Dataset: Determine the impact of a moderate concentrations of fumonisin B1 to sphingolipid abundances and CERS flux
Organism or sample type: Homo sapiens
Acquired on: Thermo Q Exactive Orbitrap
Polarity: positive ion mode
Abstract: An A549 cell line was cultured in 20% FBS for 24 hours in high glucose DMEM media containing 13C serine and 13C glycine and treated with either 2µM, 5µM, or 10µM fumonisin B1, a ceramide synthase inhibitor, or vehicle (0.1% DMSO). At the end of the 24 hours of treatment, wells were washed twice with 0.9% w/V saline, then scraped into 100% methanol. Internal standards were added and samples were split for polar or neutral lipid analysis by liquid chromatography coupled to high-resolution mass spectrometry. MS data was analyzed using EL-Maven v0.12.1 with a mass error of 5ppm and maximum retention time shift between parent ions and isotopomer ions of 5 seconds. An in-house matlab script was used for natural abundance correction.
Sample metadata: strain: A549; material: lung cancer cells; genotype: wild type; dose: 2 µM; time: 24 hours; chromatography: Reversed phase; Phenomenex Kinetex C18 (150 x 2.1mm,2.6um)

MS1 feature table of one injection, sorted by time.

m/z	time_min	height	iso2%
297.082	0.75	1.8e5	-
320.170	0.82	4.4e5	-
371.101	1.05	5.0e5	17
297.082	1.06	3.1e5	-
235.206	1.06	1.5e5	-
705.644	1.08	4.3e5	-
278.961	1.08	1.5e5	-
371.315	1.09	1.9e5	-
321.008	1.09	1.5e5	-
374.917	1.09	1.8e5	-
352.935	1.10	3.2e5	3
392.191	1.11	1.5e5	-
320.170	1.12	6.6e5	-
289.089	1.12	1.6e5	-
396.899	1.13	1.4e5	-
237.029	1.16	5.0e5	-
245.063	1.24	1.9e5	-
309.591	1.25	3.2e5	-
307.083	1.26	2.1e5	-
309.090	1.27	1.8e6	-
308.087	1.27	1.3e6	-
322.077	1.27	5.3e5	-
608.089	1.28	4.8e5	4
613.159	1.28	4.4e5	-
305.098	1.28	2.1e5	-
310.113	1.29	3.1e5	-
272.080	1.29	2.2e5	-
282.118	1.29	1.6e5	-
664.116	1.29	4.4e5	12
270.064	1.29	2.9e5	6
327.080	1.30	1.7e5	-
639.155	1.31	1.4e6	7
637.148	1.31	9.0e5	-
344.059	1.31	3.0e5	-
630.071	1.31	2.3e5	-
252.108	1.31	1.6e5	-
310.056	1.32	1.3e6	5
331.111	1.32	6.0e5	20
652.053	1.32	1.6e5	-
661.137	1.33	6.2e5	-
683.119	1.33	4.8e5	-
659.130	1.33	4.2e5	-
242.917	1.33	1.5e5	-
332.038	1.34	1.2e6	4
681.112	1.34	2.9e5	-
220.118	1.34	1.4e5	-
242.100	1.35	3.9e5	-
705.101	1.35	2.3e5	-
374.032	1.35	1.4e5	-
727.082	1.35	1.4e5	-
329.923	1.36	4.4e5	-
389.997	1.36	3.9e5	-
273.962	1.36	3.4e5	-
331.920	1.36	2.8e5	-
447.956	1.36	2.5e5	-
375.036	1.36	2.4e5	-
403.012	1.36	1.9e5	-
703.094	1.36	1.6e5	-
449.835	1.36	1.6e5	-
505.915	1.36	1.6e5	-
391.994	1.36	1.4e5	-
271.965	1.36	1.0e6	-
389.879	1.36	2.7e5	-
445.841	1.36	2.1e5	-
449.953	1.36	2.0e5	-
404.015	1.36	1.9e5	-
376.928	1.36	1.9e5	-
447.838	1.37	3.1e5	-
387.882	1.37	2.7e5	-
261.011	1.37	2.6e5	-
505.797	1.37	2.2e5	-
496.840	1.37	1.5e5	-
338.051	1.37	1.5e5	-
563.755	1.37	1.4e5	-
383.116	1.38	3.9e5	-
494.843	1.38	1.8e5	-
378.925	1.38	1.7e5	-
376.732	1.39	8.1e5	-
552.605	1.39	3.1e5	-
378.729	1.39	1.9e5	-
488.655	1.40	1.3e6	-
428.700	1.40	9.6e5	-
492.649	1.40	9.4e5	-
604.573	1.40	4.5e5	-
436.688	1.40	3.1e5	-
260.815	1.41	4.8e5	-
612.561	1.41	1.5e5	-
494.646	1.43	3.7e5	-
664.528	1.43	3.2e5	-
662.531	1.43	2.0e5	-
306.957	1.43	1.7e5	-
490.652	1.43	1.7e6	-
312.782	1.43	1.5e6	-
316.776	1.43	1.5e6	-
370.741	1.43	1.4e6	-
434.691	1.43	1.1e6	-
548.611	1.43	1.0e6	-
606.570	1.43	8.2e5	-
546.614	1.43	7.4e5	-
550.608	1.43	7.1e5	-
608.567	1.43	6.6e5	-
486.658	1.43	5.5e5	-
318.773	1.43	5.0e5	-
610.564	1.43	3.4e5	-
666.525	1.43	2.8e5	-
562.588	1.43	2.7e5	-
345.859	1.43	2.5e5	-
544.617	1.43	2.5e5	-
343.862	1.43	2.1e5	-
602.576	1.43	1.7e5	-
668.522	1.43	1.7e5	-
722.487	1.43	1.6e5	-
572.656	1.44	3.6e5	-
318.970	1.44	2.0e5	-
406.811	1.44	1.6e5	-
225.035	1.44	1.6e5	-
510.621	1.44	1.4e5	-
232.154	1.45	3.7e5	-
738.659	1.45	1.9e5	-
287.900	1.45	1.8e5	-
512.700	1.46	5.1e5	-
570.659	1.46	3.1e5	-
400.777	1.46	2.8e5	-
285.903	1.46	2.6e5	-
656.656	1.46	2.1e5	-
710.620	1.46	1.8e5	-
688.573	1.46	1.5e5	-
342.818	1.46	1.4e5	-
454.741	1.47	8.2e5	-
398.780	1.47	8.0e5	-
538.742	1.47	5.7e5	-
448.668	1.47	5.2e5	-
506.627	1.47	4.2e5	-
274.792	1.47	3.2e5	-
508.624	1.47	3.0e5	-
652.662	1.47	2.7e5	-
736.662	1.47	2.6e5	-
516.694	1.47	2.6e5	-
332.750	1.47	2.6e5	-
598.697	1.47	2.5e5	-
328.756	1.47	2.3e5	-
392.706	1.47	2.3e5	-
574.653	1.47	2.2e5	-
734.665	1.47	2.1e5	-
632.611	1.47	2.0e5	-
698.754	1.47	2.0e5	-
680.700	1.47	1.9e5	-
248.999	1.47	1.7e5	-
326.129	1.47	1.5e5	-
502.632	1.47	1.5e5	-
461.776	1.47	1.4e5	-
388.712	1.48	6.2e5	-
596.700	1.48	4.3e5	-
630.614	1.48	2.6e5	-
622.544	1.48	2.2e5	-
620.547	1.48	1.7e5	-
468.718	1.48	1.6e5	-
397.147	1.48	1.6e5	-
396.783	1.49	1.4e6	-
394.785	1.49	8.4e5	-
480.783	1.49	7.7e5	-
272.795	1.49	6.6e5	-
514.697	1.49	5.4e5	-
270.797	1.49	4.4e5	-
534.747	1.49	3.6e5	-
564.585	1.49	3.4e5	-
410.759	1.49	2.4e5	-
566.582	1.49	2.3e5	-
530.671	1.49	2.0e5	-
624.541	1.49	1.9e5	-
714.615	1.49	1.8e5	-
403.817	1.49	1.6e5	-
246.170	1.49	1.5e5	-
690.570	1.49	1.5e5	-
366.913	1.49	1.4e5	-
222.907	1.50	1.8e6	-
360.871	1.50	1.7e6	-
418.830	1.50	1.5e6	-
304.910	1.50	1.3e6	-
338.824	1.50	1.3e6	-
478.786	1.50	1.1e6	-
325.126	1.50	1.1e6	-
336.827	1.50	9.8e5	-
500.833	1.50	9.7e5	-
456.738	1.50	7.1e5	-
536.744	1.50	6.8e5	-
340.821	1.50	6.2e5	-
390.709	1.50	5.2e5	-
446.671	1.50	5.1e5	-
594.703	1.50	4.8e5	-
364.865	1.50	4.7e5	-
504.629	1.50	4.1e5	-
330.753	1.50	4.0e5	-
386.715	1.50	3.6e5	-
296.839	1.50	3.4e5	-
654.659	1.50	3.2e5	-
510.703	1.50	2.5e5	-
306.907	1.50	2.4e5	-
444.674	1.50	2.4e5	-
247.954	1.50	2.3e5	-
